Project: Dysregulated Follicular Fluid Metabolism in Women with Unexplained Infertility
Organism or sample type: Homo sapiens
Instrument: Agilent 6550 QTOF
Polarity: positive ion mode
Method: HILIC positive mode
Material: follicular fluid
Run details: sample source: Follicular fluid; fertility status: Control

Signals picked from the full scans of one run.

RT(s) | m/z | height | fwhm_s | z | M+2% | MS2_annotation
556 | 235.0596 | 6.2e5 | 598 | 1 | 3 |
556 | 455.1149 | 3.9e4 | 145 | 1 | 11 |
556 | 813.6769 | 2.8e4 | 142 | 1 | - | SM 42:2;O2, C47H93N2O6P [M+H]+
556 | 786.5937 | 2.7e4 | 147 | 1 | 23 |
556 | 760.5767 | 1.9e4 | 156 | 1 | 15 |
559 | 361.0922 | 2.3e4 | 44 | 1 | - |
570 | 191.0718 | 3.6e4 | 74 | 1 | - |
570 | 151.0405 | 1.2e4 | 67 | - | - |
570 | 133.0303 | 1.2e4 | 63 | - | - |
574 | 159.0458 | 3.3e5 | 52 | 1 | 3 |
574 | 131.0144 | 2.7e4 | 52 | 1 | - |
574 | 120.0101 | 1.4e4 | 59 | - | - |
585 | 204.0671 | 8.9e4 | 515 | 1 | - |
585 | 276.1028 | 1.4e4 | 305 | - | - |
589 | 275.1031 | 9.5e4 | 527 | - | - |
589 | 346.1400 | 1.9e4 | 527 | - | - |
592 | 348.0675 | 1.5e4 | 424 | 1 | - |
612 | 263.1036 | 2.0e4 | 608 | - | - |
673 | 139.0489 | 3.6e4 | 42 | 1 | - |
695 | 255.0993 | 1.8e4 | 18 | - | - |
714 | 276.1419 | 1.8e4 | 18 | - | - |
740 | 143.0799 | 4.0e4 | 563 | - | - |
750 | 528.1602 | 2.2e4 | 22 | 1 | - |
754 | 266.1039 | 1.5e4 | 299 | - | - |
761 | 366.1666 | 3.3e4 | 576 | - | - |
761 | 326.1720 | 2.6e4 | 602 | - | - |
768 | 283.1302 | 1.6e5 | 593 | - | - | C10H23N2O5S+
771 | 309.1450 | 2.2e4 | 554 | - | - |
782 | 270.0984 | 1.2e4 | 513 | - | - |
796 | 347.0913 | 1.7e4 | 18 | - | - |
807 | 295.1297 | 4.1e4 | 512 | - | - |
825 | 348.1555 | 1.5e4 | 614 | 1 | - |
828 | 347.1522 | 2.3e4 | 18 | - | - |
846 | 266.1037 | 1.5e4 | 54 | - | - |
860 | 276.1167 | 1.8e5 | 21 | 1 | 3 | C10H18N3O6+
860 | 147.0750 | 3.6e4 | 21 | - | - |
860 | 219.0959 | 1.5e4 | 24 | - | - |
871 | 148.0589 | 1.1e5 | 24 | 1 | 2 |
871 | 130.0484 | 9.6e4 | 24 | 1 | - |
871 | 102.0539 | 2.0e4 | 24 | - | - |
881 | 439.2183 | 1.4e4 | 605 | - | - |
895 | 494.2601 | 1.6e4 | 605 | - | - |
898 | 144.1007 | 1.5e4 | 567 | - | - |
909 | 437.2029 | 1.4e4 | 586 | 1 | - |
920 | 355.1678 | 1.3e4 | 602 | - | - |
927 | 289.1189 | 1.7e4 | 614 | - | - |
927 | 214.0915 | 1.5e4 | 530 | - | - |
930 | 425.2038 | 2.1e4 | 593 | - | - |
934 | 135.0098 | 1.5e5 | 332 | 1 | - |
934 | 354.1667 | 6.6e4 | 602 | - | - |
934 | 423.2235 | 3.2e4 | 609 | - | - |
949 | 297.1454 | 9.2e4 | 605 | 1 | - |
949 | 368.1819 | 3.0e4 | 609 | - | - |
952 | 137.0252 | 8.3e4 | 351 | 1 | - |
952 | 121.0315 | 1.6e4 | 395 | - | - |
952 | 276.1030 | 1.2e4 | 158 | - | - |
956 | 177.0563 | 9.3e4 | 332 | - | - |
956 | 118.0850 | 3.9e4 | 570 | - | - |
956 | 284.1316 | 2.2e4 | 593 | - | - |
959 | 116.9992 | 3.0e4 | 336 | - | - |
962 | 212.0936 | 3.1e5 | 580 | 1 | - |
966 | 352.1869 | 3.9e4 | 609 | - | - |
970 | 407.1926 | 2.0e4 | 619 | - | - |
977 | 266.1037 | 1.5e4 | 182 | - | - |
987 | 176.0720 | 2.8e4 | 584 | - | - |
987 | 136.0604 | 2.4e4 | 526 | - | - |
991 | 302.3028 | 3.1e4 | 31 | 1 | 68 |
991 | 310.1613 | 1.5e4 | 222 | - | - |
994 | 274.2717 | 7.7e4 | 35 | 1 | - |
994 | 230.2456 | 3.9e4 | 38 | 1 | - |
994 | 284.3286 | 2.5e4 | 27 | 1 | - |
994 | 330.3336 | 2.4e4 | 28 | 1 | 49 |
994 | 258.2766 | 2.0e4 | 31 | 1 | - |
994 | 250.0779 | 1.6e4 | 175 | - | - |
998 | 338.3391 | 1.2e5 | 17 | 1 | - |
998 | 391.2813 | 1.2e5 | 14 | 1 | - |
998 | 609.2757 | 8.7e4 | 86 | 1 | 7 | C33H41N2O9+
998 | 149.0244 | 7.5e4 | 276 | 1 | - |
998 | 413.2623 | 2.6e4 | 11 | - | - |
1002 | 419.3118 | 4.7e4 | 14 | 1 | - |
1002 | 377.0013 | 3.8e4 | 34 | 1 | 48 |
1002 | 375.0033 | 1.9e4 | 34 | 1 | - |
1008 | 703.5698 | 2.3e5 | 13 | 1 | 12 |
1012 | 758.5644 | 2.9e5 | 13 | 1 | - | PC 34:2, C42H80NO8P [M+H]+
1012 | 784.5780 | 7.6e4 | 13 | 1 | - |
1012 | 731.6000 | 7.5e4 | 13 | 1 | 13 |
1012 | 782.5630 | 6.8e4 | 13 | 1 | - |
1012 | 375.2586 | 1.8e4 | 40 | 2 | - |
1012 | 808.5764 | 1.8e4 | 16 | 1 | - |
1012 | 516.4176 | 1.5e4 | 19 | 1 | - |
1012 | 806.5613 | 1.4e4 | 17 | - | - |
1012 | 757.6145 | 1.3e4 | 16 | - | - |
1015 | 786.5957 | 2.8e5 | 16 | 1 | 22 | PC 36:2, C44H84NO8P [M+H]+
1015 | 760.5787 | 1.7e5 | 13 | 1 | 11 |
1015 | 537.5311 | 1.4e5 | 19 | 1 | - |
1015 | 759.6302 | 7.8e4 | 16 | - | - | SM 38:1;O2, C43H87N2O6P [M+H]+
1015 | 810.5941 | 7.2e4 | 16 | 1 | - |
1015 | 734.5630 | 1.6e4 | 13 | 1 | - |
1018 | 811.6626 | 1.6e5 | 12 | 1 | - | C47H91N2O6P [M+H]+
1018 | 785.6468 | 1.1e5 | 16 | - | - | SM 40:2;O2, C45H89N2O6P [M+H]+
1018 | 786.6439 | 8.9e4 | 16 | - | - |
1018 | 812.6090 | 4.6e4 | 16 | - | - |
1018 | 515.4082 | 2.3e4 | 19 | - | - |
1021 | 813.6793 | 5.0e5 | 16 | 1 | - | SM 42:2;O2, C47H93N2O6P [M+H]+
1021 | 663.4491 | 2.6e5 | 16 | 1 | 8 |
1021 | 787.6629 | 2.6e5 | 16 | 1 | 12 |
1021 | 565.5624 | 1.4e5 | 19 | 1 | 6 |
1021 | 799.6619 | 4.4e4 | 19 | 1 | - | SM 41:2;O2, C46H91N2O6P [M+H]+
1021 | 773.6456 | 2.1e4 | 16 | 1 | - |
1021 | 680.4739 | 2.0e4 | 16 | 1 | - |
1027 | 801.6776 | 8.9e4 | 20 | 1 | 11 |
1027 | 593.5925 | 3.0e4 | 23 | 1 | - |
1027 | 628.5449 | 1.6e4 | 17 | 1 | - |
1031 | 265.1195 | 4.9e4 | 619 | - | - |
1031 | 250.9853 | 2.1e4 | 47 | - | - |
1034 | 656.5763 | 2.9e4 | 21 | 1 | - |
1034 | 177.1368 | 2.0e4 | 21 | - | - |
1038 | 455.1151 | 8.1e4 | 31 | 1 | 9 |
1038 | 336.1561 | 8.0e4 | 622 | 1 | - |
1038 | 684.6069 | 2.9e4 | 18 | 1 | - |
1038 | 334.1769 | 2.4e4 | 673 | - | - |
1038 | 361.0914 | 1.9e4 | 38 | 1 | - |
1038 | 454.1181 | 1.7e4 | 31 | - | - |
1038 | 573.3186 | 1.2e4 | 28 | 1 | - |
1042 | 350.1717 | 7.7e4 | 626 | - | - |
1042 | 279.1350 | 7.6e4 | 659 | - | - |
1045 | 712.6382 | 2.6e4 | 18 | 1 | - |
1045 | 738.6533 | 1.3e4 | 18 | 1 | - |
1045 | 234.0752 | 1.3e4 | 35 | - | - |
1049 | 792.7001 | 3.3e4 | 17 | 1 | - |
1049 | 766.6843 | 2.9e4 | 18 | 1 | - |
1049 | 740.6690 | 2.7e4 | 18 | 1 | - |
1049 | 780.6999 | 2.7e4 | 17 | 1 | - |
1049 | 818.7155 | 2.3e4 | 17 | 1 | - |
1049 | 305.1118 | 1.3e4 | 31 | - | - |
1049 | 754.6839 | 1.2e4 | 17 | 1 | - |
1053 | 846.7477 | 8.0e4 | 17 | 1 | - |
1053 | 820.7322 | 7.7e4 | 17 | 1 | - |
1053 | 896.7628 | 7.7e4 | 17 | 1 | - |
1053 | 794.7162 | 6.7e4 | 17 | 1 | - |
1053 | 768.7001 | 3.9e4 | 21 | 1 | - |
1053 | 671.5678 | 3.5e4 | 17 | 1 | 16 |
1053 | 782.7158 | 3.1e4 | 17 | 1 | - |
1053 | 806.7160 | 3.0e4 | 17 | 1 | - |
1053 | 870.7429 | 2.5e4 | 17 | 1 | - |
1053 | 903.7331 | 1.6e4 | 17 | 1 | - |
1053 | 878.7226 | 1.5e4 | 14 | - | - |
1053 | 832.7305 | 1.5e4 | 17 | 1 | - |
1053 | 922.7757 | 1.4e4 | 17 | 1 | - |
1053 | 844.7304 | 1.3e4 | 17 | 1 | - |
1056 | 872.7643 | 2.8e5 | 17 | 1 | - | C55H102NO6+
1056 | 848.7644 | 2.6e5 | 17 | 1 | - |
1056 | 369.3490 | 2.5e5 | 24 | 1 | 3 | C27H45+
1056 | 898.7784 | 1.9e5 | 17 | 1 | - |
1056 | 822.7476 | 1.1e5 | 17 | 1 | - |
1056 | 666.6128 | 7.0e4 | 24 | 1 | 17 |
1056 | 796.7312 | 6.3e4 | 17 | 1 | 11 |
1056 | 879.7343 | 6.2e4 | 17 | 1 | - |
1056 | 808.7316 | 5.2e4 | 17 | 1 | - |
1056 | 834.7468 | 3.7e4 | 21 | 1 | - |
1056 | 575.4980 | 3.0e4 | 17 | 1 | - |
1056 | 601.5134 | 2.5e4 | 17 | 1 | - |
1056 | 924.7910 | 2.4e4 | 17 | 1 | - |
1056 | 860.7621 | 1.8e4 | 17 | 1 | - |
1056 | 853.7184 | 1.8e4 | 17 | 1 | - |
1056 | 905.7487 | 1.6e4 | 17 | 1 | - |
1056 | 523.4671 | 1.4e4 | 24 | 1 | - |
1056 | 549.4823 | 1.3e4 | 21 | 1 | - |
1056 | 920.3031 | 1.3e4 | 13 | - | - |
1059 | 874.7805 | 7.4e5 | 17 | 1 | - | C55H100O6 [M+NH4]+
1059 | 876.7953 | 6.8e5 | 17 | 1 | 22 |
1059 | 850.7795 | 3.0e5 | 17 | 1 | 19 |
1059 | 900.7944 | 2.3e5 | 17 | 1 | - |
1059 | 902.8096 | 1.9e5 | 17 | 1 | - | C57H108NO6+
1059 | 824.7618 | 6.7e4 | 17 | 1 | 12 |
1059 | 577.5138 | 5.7e4 | 17 | 1 | 17 |
1059 | 836.7620 | 4.4e4 | 20 | 1 | - |
1059 | 881.7483 | 4.2e4 | 17 | 1 | 20 |
1059 | 810.7463 | 4.0e4 | 20 | 1 | 12 |
1059 | 862.7772 | 3.0e4 | 20 | 1 | - |
1059 | 603.5287 | 2.5e4 | 17 | 1 | 25 |
1059 | 551.4981 | 2.4e4 | 20 | 1 | - |
1059 | 926.8051 | 2.3e4 | 17 | 1 | - |
1059 | 838.7752 | 2.0e4 | 21 | 1 | - |
1059 | 855.7328 | 1.7e4 | 20 | 1 | 31 |
1059 | 888.7922 | 1.3e4 | 17 | 1 | - |
1059 | 928.8210 | 1.2e4 | 17 | 1 | - |
1063 | 864.7913 | 2.0e4 | 18 | 1 | - |
1063 | 995.3221 | 1.8e4 | 13 | 1 | - |
1063 | 994.3211 | 1.7e4 | 13 | - | - |
1063 | 890.8059 | 1.3e4 | 18 | 1 | - |
1261 | 250.9864 | 5.8e5 | 20 | 1 | - |
1261 | 473.9543 | 1.1e5 | 13 | - | - |
1261 | 272.9678 | 6.5e4 | 20 | - | - |
1261 | 223.9748 | 5.3e4 | 20 | - | - |
1261 | 265.0013 | 5.2e4 | 20 | - | - |
1261 | 367.0908 | 2.0e4 | 20 | - | - |
1265 | 294.9492 | 3.1e4 | 20 | - | - |
